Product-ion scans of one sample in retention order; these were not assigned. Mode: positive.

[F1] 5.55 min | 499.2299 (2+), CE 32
72.0808 : 64 | 141.1024 : 22 | 169.0978 : 19 | 186.1237 : 99 | 187.1260 : 24 | 214.1198 : 47 | 215.1224 : 15 | 369.6981 : 22 | 411.2198 : 14 | 425.2148 : 14 | 425.7087 : 14 | 433.7208 : 24 | 434.2220 : 100 | 434.7226 : 23 | 490.2329 : 48 | 490.7278 : 19 | 766.3474 : 14 | 974.4899 : 23

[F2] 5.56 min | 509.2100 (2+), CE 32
72.0808 : 49 | 87.0554 : 56 | 186.1234 : 38 | 371.1854 : 28 | 380.1902 : 21 | 435.7063 : 29 | 436.2128 : 34 | 444.7114 : 71 | 445.2089 : 21 | 482.1948 : 43 | 482.6862 : 22 | 491.1994 : 100 | 491.7007 : 39 | 499.2297 : 27 | 500.2201 : 44 | 500.7203 : 39 | 677.3625 : 40 | 719.3868 : 30

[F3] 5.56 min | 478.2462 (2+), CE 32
72.0808 : 100 | 88.0394 : 42 | 127.0863 : 16 | 141.1018 : 21 | 168.1130 : 33 | 169.0963 : 24 | 186.1240 : 74 | 187.1064 : 38 | 196.1094 : 17 | 214.1183 : 21 | 435.2223 : 67 | 478.2418 : 46 | 514.2603 : 16 | 532.2728 : 27 | 643.3082 : 37 | 661.3123 : 27 | 724.3687 : 24 | 742.3801 : 26

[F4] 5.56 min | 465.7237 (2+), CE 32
72.0807 : 4 | 86.0965 : 6 | 110.0714 : 100 | 111.0747 : 4 | 129.1025 : 5 | 138.0665 : 4 | 164.1175 : 12 | 209.1396 : 35 | 236.1513 : 7 | 237.1334 : 30 | 290.1626 : 7 | 304.1030 : 6 | 322.1153 : 6 | 334.1505 : 30 | 350.1102 : 5 | 352.1624 : 36 | 437.2520 : 13 | 465.7294 : 7

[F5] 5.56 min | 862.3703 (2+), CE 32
129.1022 : 9 | 186.0876 : 4 | 187.0703 : 4 | 195.0869 : 4 | 216.0979 : 4 | 217.0815 : 6 | 256.1457 : 7 | 273.1186 : 4 | 284.1402 : 4 | 338.1340 : 4 | 600.7655 : 4 | 633.2781 : 7 | 661.2739 : 6 | 742.3348 : 4 | 853.8561 : 5 | 862.3663 : 100 | 1032.4196 : 4 | 1063.4662 : 3

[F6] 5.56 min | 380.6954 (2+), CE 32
55.0545 : 9 | 70.0657 : 7 | 72.0808 : 100 | 84.0807 : 11 | 86.0966 : 18 | 102.0548 : 7 | 110.0714 : 73 | 130.0665 : 11 | 176.0815 : 7 | 183.1122 : 8 | 201.1231 : 35 | 209.1396 : 14 | 221.1032 : 22 | 229.1175 : 16 | 237.1348 : 8 | 249.0977 : 25 | 532.2751 : 34 | 661.3152 : 13

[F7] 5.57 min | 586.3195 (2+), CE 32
84.0436 : 7 | 84.0810 : 26 | 102.0541 : 7 | 110.0719 : 8 | 129.1023 : 78 | 130.0497 : 9 | 147.0770 : 12 | 186.1242 : 15 | 234.1089 : 11 | 240.1366 : 10 | 257.1599 : 5 | 419.2309 : 5 | 490.2610 : 13 | 565.2955 : 6 | 583.3071 : 10 | 586.3196 : 100 | 589.3321 : 8 | 710.0380 : 6

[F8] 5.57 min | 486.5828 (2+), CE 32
72.0808 : 46 | 88.0393 : 8 | 102.0560 : 4 | 112.0873 : 5 | 127.0875 : 11 | 141.1021 : 22 | 169.0962 : 18 | 183.1137 : 6 | 186.1236 : 100 | 201.1254 : 11 | 214.1181 : 36 | 229.1198 : 10 | 239.1485 : 7 | 313.1905 : 5 | 532.2800 : 16 | 661.3182 : 25 | 760.3858 : 55 | 869.4185 : 4

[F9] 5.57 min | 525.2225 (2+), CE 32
84.0441 : 7 | 84.0808 : 14 | 86.0966 : 9 | 110.0714 : 100 | 129.1033 : 9 | 164.1181 : 9 | 209.1387 : 18 | 237.1364 : 10 | 482.5317 : 7 | 502.7655 : 19 | 504.5541 : 13 | 510.5558 : 31 | 510.8882 : 23 | 516.1848 : 8 | 519.2324 : 18 | 519.5654 : 17 | 519.8868 : 8 | 525.2248 : 75

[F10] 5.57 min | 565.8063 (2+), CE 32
84.0445 : 10 | 84.0808 : 33 | 110.0965 : 11 | 129.1023 : 100 | 130.0500 : 12 | 147.0766 : 16 | 155.1177 : 9 | 185.0921 : 13 | 186.1241 : 23 | 229.1183 : 11 | 234.1083 : 16 | 490.2629 : 16 | 521.7988 : 58 | 522.2974 : 24 | 543.8113 : 72 | 544.3134 : 33 | 589.3315 : 15 | 702.4183 : 9

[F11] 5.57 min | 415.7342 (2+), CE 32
72.0808 : 67 | 84.0445 : 46 | 84.0808 : 19 | 86.0965 : 100 | 102.0550 : 27 | 129.1023 : 56 | 147.1128 : 30 | 185.1651 : 21 | 195.0767 : 18 | 226.1190 : 21 | 231.0979 : 19 | 241.0817 : 20 | 244.1297 : 19 | 261.1556 : 61 | 354.1659 : 26 | 360.2240 : 74 | 459.2932 : 34 | 572.3743 : 19

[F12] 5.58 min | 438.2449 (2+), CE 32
72.0808 : 53 | 84.0444 : 24 | 84.0809 : 24 | 86.0964 : 26 | 88.0395 : 31 | 90.0553 : 16 | 105.0662 : 53 | 110.0713 : 100 | 129.1025 : 56 | 181.0616 : 21 | 189.1240 : 13 | 216.0981 : 43 | 379.7246 : 11 | 429.2389 : 12 | 472.2767 : 12 | 571.3459 : 11 | 660.3821 : 13 | 687.3793 : 16

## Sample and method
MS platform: Thermo Q Exactive HF-X Orbitrap
Run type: pooled QC
Sample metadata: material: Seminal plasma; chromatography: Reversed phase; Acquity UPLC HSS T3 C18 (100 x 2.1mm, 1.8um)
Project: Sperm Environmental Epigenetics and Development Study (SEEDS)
